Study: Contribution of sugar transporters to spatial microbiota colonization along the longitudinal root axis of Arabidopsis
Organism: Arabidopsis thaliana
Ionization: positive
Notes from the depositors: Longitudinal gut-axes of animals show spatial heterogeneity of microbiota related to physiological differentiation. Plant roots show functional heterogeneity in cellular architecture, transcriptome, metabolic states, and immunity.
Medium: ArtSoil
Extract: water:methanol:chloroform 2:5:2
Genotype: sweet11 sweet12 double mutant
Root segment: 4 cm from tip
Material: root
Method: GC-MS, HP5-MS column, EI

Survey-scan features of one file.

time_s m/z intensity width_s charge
1198 217.1 5.6e5 2 1
1198 73.1 5.3e5 2 1
1198 169.0 1.8e5 2 1
1198 103.1 1.3e5 2 1
1198 191.1 9.9e4 2 1
1198 230.1 4.7e4 2 -
1198 133.0 4.1e4 2 1
1198 257.1 3.4e4 2 1
1198 157.0 3.0e4 2 1
1198 259.1 2.1e4 2 1
1198 155.0 2.1e4 2 -
1198 215.1 1.6e4 2 -
1198 361.2 1.8e6 2 1
1198 147.1 3.9e5 2 1
1198 437.2 3.0e5 2 1
1198 221.1 2.7e5 2 1
1198 271.1 2.2e5 2 1
1198 281.0 2.0e5 2 1
1198 207.0 1.3e5 2 1
1198 243.1 1.2e5 2 1
1198 451.2 1.2e5 2 1
1198 129.1 1.2e5 2 1
1198 319.2 1.0e5 2 -
1198 295.1 8.4e4 2 1
1198 205.1 5.7e4 2 -
1198 204.1 5.5e4 2 -
1198 331.1 5.3e4 2 1
1198 189.1 4.4e4 2 -
1198 320.2 4.0e4 2 -
1198 229.1 3.5e4 2 -
1198 267.0 3.2e4 2 1
1198 231.1 3.2e4 2 -
1198 117.0 3.1e4 2 1
1198 305.1 2.3e4 2 -
1198 143.0 2.2e4 2 1
1198 203.1 2.0e4 2 -
1198 321.1 2.0e4 2 1
1198 265.0 1.8e4 2 1
1198 325.0 1.8e4 2 1
1198 345.1 1.7e4 2 1
1198 206.1 1.6e4 2 -
1198 291.1 1.6e4 2 -
1198 279.1 1.5e4 2 -
1198 355.1 3.2e5 2 1
1198 429.1 2.4e5 2 1
1198 431.1 7.3e4 2 1
1198 341.0 6.7e4 2 1
1198 503.2 5.7e4 2 1
1198 369.1 4.3e4 2 1
1198 415.1 3.0e4 2 1
1198 401.0 2.8e4 2 1
1198 327.0 2.3e4 2 1
1198 505.2 2.0e4 2 1
1206 239.2 1.9e4 2 1
1235 185.1 4.0e4 2 1
1240 204.1 2.1e4 2 1
1240 361.2 1.5e4 2 1
1244 355.1 2.1e5 2 1
1244 221.1 2.0e5 2 1
1244 281.0 1.7e5 2 1
1244 147.1 1.6e5 2 1
1244 73.1 1.3e5 2 1
1244 295.1 6.7e4 2 1
1244 431.1 5.3e4 2 1
1244 341.0 5.2e4 2 1
1244 267.0 2.8e4 2 1
1244 505.2 2.4e4 2 1
1244 327.0 1.9e4 2 1
1245 429.1 1.7e5 2 1
1245 503.2 6.5e4 2 1
1245 369.1 3.2e4 2 1
1245 415.1 2.2e4 2 1
1245 401.0 2.2e4 2 1
1267 267.2 1.8e4 2 1
1272 73.1 2.6e4 3 -
1272 267.2 2.0e4 3 -
1273 148.0 1.7e4 3 -
1288 73.1 1.0e5 2 1
1288 355.1 1.7e5 2 1
1288 221.1 1.7e5 2 1
1288 281.0 1.4e5 2 1
1288 147.1 1.3e5 2 1
1288 429.1 1.2e5 2 1
1288 295.1 5.7e4 2 1
1288 341.0 4.2e4 2 1
1288 431.1 3.6e4 2 1
1288 267.0 2.3e4 2 1
1288 415.0 1.8e4 2 1
1288 327.0 1.6e4 2 1
1288 401.0 1.6e4 2 1
1288 503.2 4.8e4 2 1
1288 369.1 2.8e4 2 1
1288 505.1 1.8e4 2 1
1317 73.1 6.3e4 2 -
1317 169.0 1.6e4 2 1
1317 324.2 5.3e4 2 1
1317 361.2 4.7e4 2 1
1317 217.1 4.3e4 2 1
1317 129.0 1.6e4 2 1
1319 191.0 2.8e4 2 1
